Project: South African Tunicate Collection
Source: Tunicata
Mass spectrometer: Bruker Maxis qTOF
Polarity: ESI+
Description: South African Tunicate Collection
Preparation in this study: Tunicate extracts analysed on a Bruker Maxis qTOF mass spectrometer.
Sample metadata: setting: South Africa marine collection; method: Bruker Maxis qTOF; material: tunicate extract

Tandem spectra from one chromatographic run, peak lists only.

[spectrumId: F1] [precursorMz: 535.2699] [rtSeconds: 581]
Mass,Intensity
273.2127,5.7
297.2271,6.1
309.2771,6.2
435.2566,7.6
446.2499,5.9
447.2168,7.4
448.2570,5.7
461.2243,5.7
506.2253,7.9
507.2723,11.0
515.2463,7.8
533.2560,23.5
533.3932,6.7
535.2689,100.0

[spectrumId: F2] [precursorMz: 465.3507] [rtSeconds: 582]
Mass,Intensity
123.1173,12.4
165.1660,11.2
184.0731,13.2
221.2265,10.5
227.2370,100.0
228.2415,24.7
237.2212,10.8
239.2372,44.4
240.2384,24.6
257.2434,9.9
260.1286,8.4
463.2479,9.0
463.2981,9.9
465.3521,32.7

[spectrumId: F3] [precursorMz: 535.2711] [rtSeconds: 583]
Mass,Intensity
282.2770,6.6
294.1322,6.0
311.2397,5.6
420.2280,5.6
433.2410,6.0
434.2417,8.6
435.2549,10.9
447.2177,6.4
461.2359,7.2
507.2720,17.3
508.2823,8.0
533.2581,6.9
533.3181,6.7
535.2714,100.0

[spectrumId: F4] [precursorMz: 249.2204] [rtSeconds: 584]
Mass,Intensity
91.0531,21.5
125.0964,24.8
145.1018,20.7
181.1618,22.3
193.1154,24.8
204.1409,26.0
233.2302,17.4
247.2064,50.0
249.2230,100.0

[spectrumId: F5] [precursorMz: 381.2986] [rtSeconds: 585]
Mass,Intensity
118.0696,34.1
184.0300,33.0
237.1210,26.7
290.2637,26.1
338.3352,22.2
340.2200,25.6
359.3325,31.8
364.3071,24.4
366.3658,38.6
374.3117,34.7
379.2784,76.1
381.3041,100.0

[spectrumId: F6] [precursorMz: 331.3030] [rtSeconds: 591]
Mass,Intensity
240.2699,90.0
289.2155,54.3
329.1424,71.4
329.2127,100.0
329.2480,62.9

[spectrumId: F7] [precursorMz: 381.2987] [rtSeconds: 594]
Mass,Intensity
210.1360,2.3
250.1732,3.7
339.3497,2.4
354.7770,3.4
363.3050,8.3
364.2934,3.0
379.2742,3.2
381.2977,100.0

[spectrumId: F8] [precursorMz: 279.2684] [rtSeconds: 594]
Mass,Intensity
119.0853,4.9
125.0994,5.5
126.0868,4.9
131.9942,4.8
149.0218,21.6
167.9937,6.4
179.1408,7.3
180.1414,4.9
201.0587,4.8
261.2518,5.2
277.1617,8.8
277.2187,9.1
277.2535,32.3
279.2687,100.0

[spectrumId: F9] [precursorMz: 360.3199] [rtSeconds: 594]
Mass,Intensity
137.1339,25.1
149.0248,29.5
151.1507,10.1
179.1844,8.1
245.8885,7.3
250.2650,7.1
267.2665,60.6
268.2708,15.1
285.2796,15.9
286.2829,9.0
301.1421,7.7
317.2449,7.3
341.3051,100.0
342.3052,31.4

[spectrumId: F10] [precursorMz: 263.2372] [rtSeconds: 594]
Mass,Intensity
123.1156,20.1
133.1002,13.2
165.1769,17.1
175.1078,13.2
189.1267,18.8
203.1459,22.0
217.1473,16.8
227.8181,22.7
238.1754,19.1
261.1160,36.5
261.1866,24.0
261.2195,28.0
263.2358,100.0

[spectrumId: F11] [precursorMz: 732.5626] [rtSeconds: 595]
Mass,Intensity
98.9815,10.8
124.9972,10.2
136.1229,8.3
168.0772,12.3
184.0736,100.0
185.0787,14.1
385.2359,11.5
386.2390,8.7
498.2818,11.7
589.5471,8.8
591.5349,27.8
592.5474,17.3
730.4524,31.3
730.5735,13.6

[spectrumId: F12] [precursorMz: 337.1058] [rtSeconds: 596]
Mass,Intensity
94.0389,8.2
281.0968,5.8
293.1705,5.9
317.2704,9.5
320.2950,8.4
335.1758,17.5
335.2310,8.5
335.2690,5.8
337.1039,100.0

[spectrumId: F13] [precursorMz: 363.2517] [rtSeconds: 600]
Mass,Intensity
149.0250,63.4
150.0275,16.4
251.1280,4.9
252.1350,7.3
361.2726,5.0
361.2959,7.8
363.2496,100.0

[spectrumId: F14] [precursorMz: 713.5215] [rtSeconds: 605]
Mass,Intensity
124.9948,5.9
184.0746,100.0
185.0747,14.4
209.0723,5.8
279.1620,5.8
325.2734,9.5
326.2646,7.1
337.1086,6.4
370.1811,5.7
575.5338,8.8
576.5118,7.3
638.4383,6.7
711.4328,7.8
713.5200,33.7

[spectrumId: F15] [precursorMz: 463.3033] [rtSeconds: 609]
Mass,Intensity
127.0670,3.6
141.0579,2.6
184.0730,3.7
193.1737,3.5
209.1167,3.6
252.2286,3.9
325.2720,3.1
351.1826,4.7
352.1789,4.2
407.2517,3.2
461.3611,2.5
463.3026,100.0

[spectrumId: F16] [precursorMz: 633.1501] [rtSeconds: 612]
Mass,Intensity
167.0618,12.4
227.0390,12.9
266.9993,12.0
281.0515,13.8
287.0200,14.4
293.1741,29.9
294.1802,12.1
299.0621,17.9
302.0659,11.7
371.1098,11.9
372.1127,16.8
373.0987,16.5
631.4025,23.7
633.1495,100.0

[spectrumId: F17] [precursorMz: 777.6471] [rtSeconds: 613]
Mass,Intensity
125.0021,8.5
168.0780,7.9
177.1140,6.1
184.0744,100.0
185.0742,8.8
337.1054,4.4
589.5602,9.2
591.5723,7.2
773.5989,6.2
773.6506,4.3
774.6360,10.9
775.4518,5.3
775.5314,4.4
777.6487,17.2

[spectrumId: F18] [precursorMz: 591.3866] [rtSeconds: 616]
Mass,Intensity
106.0485,5.9
186.1243,5.8
268.1532,9.9
278.2025,5.7
309.3334,7.6
310.3066,8.0
349.1287,7.7
405.1740,7.1
420.4106,7.6
449.3980,59.0
450.4080,13.2
475.7822,6.4
479.2602,6.0
591.3878,100.0

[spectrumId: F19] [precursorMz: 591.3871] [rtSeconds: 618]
Mass,Intensity
310.3060,8.1
337.1120,8.9
345.2671,5.5
349.1330,7.3
357.3553,5.3
449.4015,31.8
450.3994,9.2
451.3976,6.5
479.2651,11.0
480.2653,9.5
481.2634,6.7
572.4009,5.6
589.4102,6.5
591.3867,100.0

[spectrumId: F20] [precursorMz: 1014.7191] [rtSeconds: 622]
Mass,Intensity
236.1279,5.9
477.3162,16.5
478.3248,9.7
479.3365,6.5
503.3241,6.7
556.4281,7.0
558.3757,13.6
559.3788,6.0
559.5221,5.8
560.3933,100.0
561.3940,40.3
562.3932,8.4
563.3493,16.4
564.3589,11.4

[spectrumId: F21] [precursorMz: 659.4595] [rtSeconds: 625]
Mass,Intensity
223.1445,12.3
246.1471,15.7
269.1494,25.5
274.1466,22.7
292.1499,12.7
310.1607,10.7
335.2646,11.5
353.2087,14.9
466.3401,13.3
538.3754,13.9
598.3936,16.9
599.4359,11.7
600.4373,17.6
659.4511,100.0

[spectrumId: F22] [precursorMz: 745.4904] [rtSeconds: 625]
Mass,Intensity
184.0726,100.0
185.0721,12.1
195.0049,11.2
311.2984,15.6
318.1678,16.7
318.2096,12.8
319.1785,13.7
491.3471,14.4
562.4820,12.1
572.3200,12.2
685.4887,15.3
741.4710,16.9
743.4695,13.8
745.4855,51.0

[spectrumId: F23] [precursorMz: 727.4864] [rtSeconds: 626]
Mass,Intensity
146.9804,8.8
184.0730,16.8
301.1340,5.7
333.1672,13.9
335.1762,6.7
337.1050,100.0
338.1108,23.8
339.1079,7.1
388.2449,6.1
413.2695,13.7
544.4768,5.7
589.5444,8.8
590.5450,6.2
727.4868,16.1

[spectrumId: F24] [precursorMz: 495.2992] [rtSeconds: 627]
Mass,Intensity
327.9623,8.1
385.8082,6.8
391.8230,7.7
413.2665,8.8
414.2668,5.2
471.7909,10.6
493.2243,5.7
493.3578,6.6
493.4409,6.5
495.3012,100.0

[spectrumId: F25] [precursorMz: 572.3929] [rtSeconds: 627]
Mass,Intensity
147.1216,6.3
182.1940,9.2
183.2001,8.7
202.1248,13.4
220.1340,6.2
248.1281,16.1
265.1698,6.0
266.1402,11.7
288.1208,8.8
400.2455,11.7
413.2661,8.8
512.3762,6.0
569.3103,7.3
572.3897,100.0

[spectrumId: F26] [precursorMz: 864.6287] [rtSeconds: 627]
Mass,Intensity
184.0744,12.7
185.0755,8.2
365.1942,16.5
413.2656,19.4
414.2684,7.9
471.2245,11.8
472.3404,26.6
473.3438,10.2
474.3555,100.0
475.3583,56.2
476.3626,12.1
477.3206,72.0
478.3213,23.8
495.2964,24.5

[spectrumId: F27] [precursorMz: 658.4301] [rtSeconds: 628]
Mass,Intensity
201.1272,5.4
219.1376,4.5
228.1388,6.8
246.1518,12.8
256.1322,3.5
274.1454,9.4
292.1571,16.8
310.1688,3.9
426.2655,5.7
486.2813,9.2
538.3871,5.6
598.4034,7.4
599.4091,4.6
658.4302,100.0

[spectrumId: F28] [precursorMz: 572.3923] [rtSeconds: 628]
Mass,Intensity
182.1957,6.5
202.1241,11.5
203.1204,6.2
220.1353,6.6
248.1334,12.4
266.1395,8.0
288.1202,6.3
348.1415,8.3
400.2462,7.7
401.2497,6.3
460.2694,8.1
512.3682,7.6
513.3679,5.8
572.3950,100.0

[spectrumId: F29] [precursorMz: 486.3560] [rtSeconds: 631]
Mass,Intensity
120.0903,3.8
184.0789,2.9
220.1319,2.2
248.1292,6.6
266.1417,9.5
279.1589,2.8
351.7350,2.9
374.2276,12.5
375.2281,3.6
392.3069,2.1
477.0323,2.6
480.3238,2.2
483.3422,3.4
486.3571,100.0

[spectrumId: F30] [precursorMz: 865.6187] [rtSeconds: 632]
Mass,Intensity
184.0727,16.8
213.1658,5.8
486.3489,6.8
572.3853,11.4
573.3865,5.8
574.3854,5.5
861.5533,6.0
861.6718,6.8
862.6252,6.1
863.5364,7.2
863.6362,5.5
865.6215,100.0

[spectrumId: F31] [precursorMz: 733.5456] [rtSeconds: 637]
Mass,Intensity
184.0724,44.4
235.2047,6.3
339.1090,7.3
380.2689,5.9
466.3054,5.4
554.4493,8.5
589.5703,4.9
591.5275,11.2
592.5365,6.7
712.5845,5.1
729.5959,5.6
730.5613,8.8
731.4847,7.6
733.5414,100.0

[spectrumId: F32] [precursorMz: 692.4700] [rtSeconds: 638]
Mass,Intensity
148.0182,8.4
184.0730,28.6
238.2589,10.0
325.2744,10.0
360.3226,8.2
413.2512,8.4
442.2845,8.8
520.3267,8.2
521.3161,8.0
549.5000,13.2
632.4545,9.2
689.5234,100.0
690.5289,32.7
692.4738,53.2

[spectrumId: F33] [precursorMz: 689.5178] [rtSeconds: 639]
Mass,Intensity
133.0936,5.6
155.9988,5.5
184.0735,9.6
233.1508,5.5
297.2451,4.7
333.1720,4.7
360.3249,8.9
413.2733,4.2
450.2967,4.0
602.4587,5.9
632.4500,6.4
685.5585,4.9
687.5074,4.1
689.5191,100.0

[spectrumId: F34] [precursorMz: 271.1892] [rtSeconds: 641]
Mass,Intensity
269.1679,7.0
269.2439,8.0
271.1893,100.0

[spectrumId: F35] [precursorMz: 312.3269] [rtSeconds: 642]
Mass,Intensity
149.0591,5.0
153.0484,10.4
210.1177,9.1
219.1035,6.9
237.1135,12.8
255.1208,16.2
273.2125,5.0
297.2537,5.0
310.1404,6.7
310.3101,15.1
312.3255,100.0

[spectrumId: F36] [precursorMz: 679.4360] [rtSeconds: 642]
Mass,Intensity
193.0848,10.5
219.0719,12.0
237.0764,27.7
239.0878,36.8
257.1069,19.4
289.1435,12.2
290.1441,10.3
338.3413,21.6
365.1334,18.2
617.4099,10.6
676.5473,11.3
677.4216,87.3
677.4921,100.0
679.4381,69.6

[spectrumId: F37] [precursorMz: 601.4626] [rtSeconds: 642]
Mass,Intensity
111.0901,7.1
163.0736,4.9
304.1523,4.0
311.2571,6.8
322.1582,8.0
394.3313,6.1
598.3937,4.4
599.4125,5.6
599.5104,6.8
599.5914,7.1
601.4658,100.0

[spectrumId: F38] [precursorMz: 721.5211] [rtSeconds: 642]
Mass,Intensity
121.1059,12.5
184.0760,41.2
267.1624,8.5
379.2887,8.4
546.4885,16.0
577.4971,9.2
577.5529,8.6
659.4584,10.3
708.5419,8.4
718.4595,12.2
718.5925,9.4
719.4708,18.6
719.5619,12.3
721.5215,100.0

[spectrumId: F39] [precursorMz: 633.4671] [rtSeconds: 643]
Mass,Intensity
168.0466,7.2
254.1466,7.9
273.0818,7.2
335.2687,9.9
337.1090,8.7
381.2686,5.1
399.1947,6.1
508.4299,4.7
631.3882,13.1
631.4370,11.6
633.4695,100.0

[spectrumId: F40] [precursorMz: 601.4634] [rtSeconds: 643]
Mass,Intensity
121.0642,5.4
148.0739,6.2
208.1334,5.8
216.1519,6.4
276.1559,10.1
280.1574,5.0
322.1633,16.6
337.1060,8.5
388.2906,6.4
421.2576,6.8
599.1194,5.6
599.3401,6.8
599.4337,8.2
601.4662,100.0

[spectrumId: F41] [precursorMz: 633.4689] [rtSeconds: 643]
Mass,Intensity
121.1021,4.8
184.0700,4.8
313.2781,3.8
409.1838,4.4
519.2922,4.9
629.9352,5.3
631.4087,5.8
631.4529,8.3
631.5125,3.5
633.4662,100.0

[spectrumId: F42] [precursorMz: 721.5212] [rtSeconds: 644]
Mass,Intensity
97.1031,6.1
184.0745,26.1
185.0750,5.5
204.0791,9.3
321.8723,6.2
325.2731,6.4
547.3157,6.4
564.4854,5.3
708.5383,8.9
718.5751,6.4
719.4683,11.2
719.5261,7.3
719.5944,9.0
721.5222,100.0

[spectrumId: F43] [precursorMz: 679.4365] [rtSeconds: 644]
Mass,Intensity
115.0852,6.0
193.0831,9.7
221.0788,6.0
233.0790,7.3
239.0934,17.9
240.0982,7.3
279.0900,8.3
297.1041,6.3
337.1037,6.9
507.2947,6.1
567.3037,7.6
677.4240,24.6
677.4949,100.0
679.4377,35.0

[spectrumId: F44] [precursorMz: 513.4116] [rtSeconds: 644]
Mass,Intensity
318.8076,7.8
360.2908,6.7
474.3179,7.0
493.4376,4.8
511.2314,5.1
511.3612,14.6
513.4127,100.0

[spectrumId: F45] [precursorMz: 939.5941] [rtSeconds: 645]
Mass,Intensity
184.0757,6.6
219.1747,4.2
361.0912,2.3
415.1709,2.9
416.1785,2.3
471.2365,4.2
472.2469,2.7
528.3112,4.5
628.4414,2.7
640.4299,2.3
661.3920,2.8
750.4138,2.6
908.1714,2.6
939.5942,100.0

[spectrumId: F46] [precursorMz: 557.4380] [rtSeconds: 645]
Mass,Intensity
127.0649,6.2
146.1175,5.3
156.1154,5.3
165.0922,16.3
177.1169,5.6
253.1578,6.8
270.2755,6.3
283.2595,6.8
399.3144,3.8
538.5234,3.9
547.7592,6.0
554.5529,6.9
555.3723,9.9
557.4365,100.0

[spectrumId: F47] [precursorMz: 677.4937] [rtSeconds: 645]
Mass,Intensity
191.0623,4.7
193.0904,11.1
195.1025,5.8
207.1044,5.7
221.0806,7.6
239.0925,16.1
279.0883,7.4
309.1296,4.7
391.2754,4.7
421.2427,6.8
565.2976,4.9
674.4590,21.7
675.4608,15.5
677.4933,100.0

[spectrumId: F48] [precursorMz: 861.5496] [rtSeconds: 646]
Mass,Intensity
163.1122,33.6
415.1771,100.0
416.1793,32.9
471.2386,88.3
472.2388,32.0
527.2998,79.3
528.3016,31.1
563.2277,23.0
581.2408,20.7
637.3003,32.1
693.3626,71.6
694.3651,34.8
749.4249,58.6
750.4294,33.8

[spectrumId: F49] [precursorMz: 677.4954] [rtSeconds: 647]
Mass,Intensity
184.0761,3.5
193.0881,4.8
220.1426,4.0
239.0927,5.0
294.1857,2.8
335.2138,3.1
421.2582,5.0
530.3655,2.8
548.2572,3.2
673.5691,3.1
674.4609,14.3
675.3645,2.9
675.4658,7.0
677.4938,100.0

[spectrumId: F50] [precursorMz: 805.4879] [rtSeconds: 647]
Mass,Intensity
163.1138,47.9
184.0750,100.0
185.0792,28.1
415.1761,82.7
416.1764,26.4
471.2395,84.0
472.2440,31.0
527.3002,84.2
528.3029,25.2
563.2217,37.9
637.2974,30.6
676.3526,16.6
693.3598,27.4
731.4101,15.1

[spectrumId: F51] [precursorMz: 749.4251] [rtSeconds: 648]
Mass,Intensity
163.1186,34.4
184.0720,100.0
316.1585,28.5
320.2546,24.7
334.1706,26.8
392.2943,23.5
415.1760,27.3
471.2355,30.6
472.2495,22.9
527.3036,25.3
581.2319,35.6
637.3187,21.2
731.4124,21.2
747.6157,27.9

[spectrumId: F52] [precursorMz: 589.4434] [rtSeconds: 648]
Mass,Intensity
149.0624,6.7
193.0519,7.7
194.0611,3.8
195.0648,4.7
213.0768,9.3
305.1747,4.3
399.2827,3.6
421.2450,4.7
463.3022,3.8
479.2622,6.4
481.2774,3.7
587.3235,4.1
587.4335,5.1
589.4445,100.0

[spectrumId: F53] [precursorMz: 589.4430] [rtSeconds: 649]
Mass,Intensity
121.0651,3.1
127.0386,2.7
139.0717,3.2
167.0720,2.3
211.0617,3.9
211.0882,2.0
213.0719,2.7
213.0943,3.1
307.1145,2.3
310.3087,2.3
349.1212,2.1
463.3074,4.1
479.2583,2.9
589.4445,100.0

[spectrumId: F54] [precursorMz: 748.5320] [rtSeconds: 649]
Mass,Intensity
133.1094,5.5
163.1151,12.4
184.0743,15.5
185.0731,7.6
202.0447,4.5
204.0873,8.2
320.2563,9.6
333.1682,5.0
361.2788,8.1
408.2430,7.0
471.2318,5.3
637.3099,6.5
746.5121,6.7
748.5327,100.0

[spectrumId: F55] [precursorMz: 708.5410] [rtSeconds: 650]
Mass,Intensity
94.0813,4.6
107.0770,4.3
124.9995,5.3
184.0745,100.0
185.0786,6.3
186.0748,4.0
256.2781,4.4
339.1968,4.4
636.4247,4.3
676.4655,5.3
704.5608,6.0
705.3601,4.0
706.4872,4.6
706.5715,32.3

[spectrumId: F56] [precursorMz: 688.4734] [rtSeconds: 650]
Mass,Intensity
187.0745,13.1
205.0873,42.5
223.0990,12.0
233.0821,19.0
251.0930,100.0
252.0951,15.2
269.1015,51.0
519.2914,31.1
571.3928,11.2
576.3516,11.2
579.3179,16.0
631.4176,28.8
686.4579,20.8
688.4750,65.9

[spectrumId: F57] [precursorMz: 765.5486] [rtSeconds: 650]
Mass,Intensity
104.1062,12.3
124.9995,6.8
168.0811,9.6
184.0742,44.6
185.0767,12.0
187.1024,7.7
198.9827,7.6
306.1620,8.0
425.7531,7.6
761.5888,7.3
762.5128,9.4
762.6196,18.9
763.6257,6.4
765.5468,100.0

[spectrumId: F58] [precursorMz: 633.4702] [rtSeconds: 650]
Mass,Intensity
142.0601,1.6
155.0681,2.6
156.0737,3.8
170.0963,0.9
171.0589,1.2
184.0770,1.0
201.1082,1.1
243.1244,2.0
259.1162,1.9
261.1180,1.3
287.1513,1.3
507.3288,2.2
631.4393,1.7
633.4701,100.0

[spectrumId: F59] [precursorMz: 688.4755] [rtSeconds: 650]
Mass,Intensity
187.0755,17.2
205.0858,33.4
223.0967,19.3
233.0805,49.1
251.0926,96.2
252.0933,24.0
269.1035,65.4
270.1044,12.7
325.1659,24.6
519.2880,30.5
631.4182,23.2
632.4212,14.6
686.4609,27.8
688.4739,100.0

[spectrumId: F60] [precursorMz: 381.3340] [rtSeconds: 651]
Mass,Intensity
124.9996,6.5
144.0981,3.9
153.0567,4.1
177.1193,4.1
182.1278,4.3
192.0036,4.3
197.1579,4.2
363.3164,3.1
365.3210,4.7
379.2993,2.9
381.3342,100.0
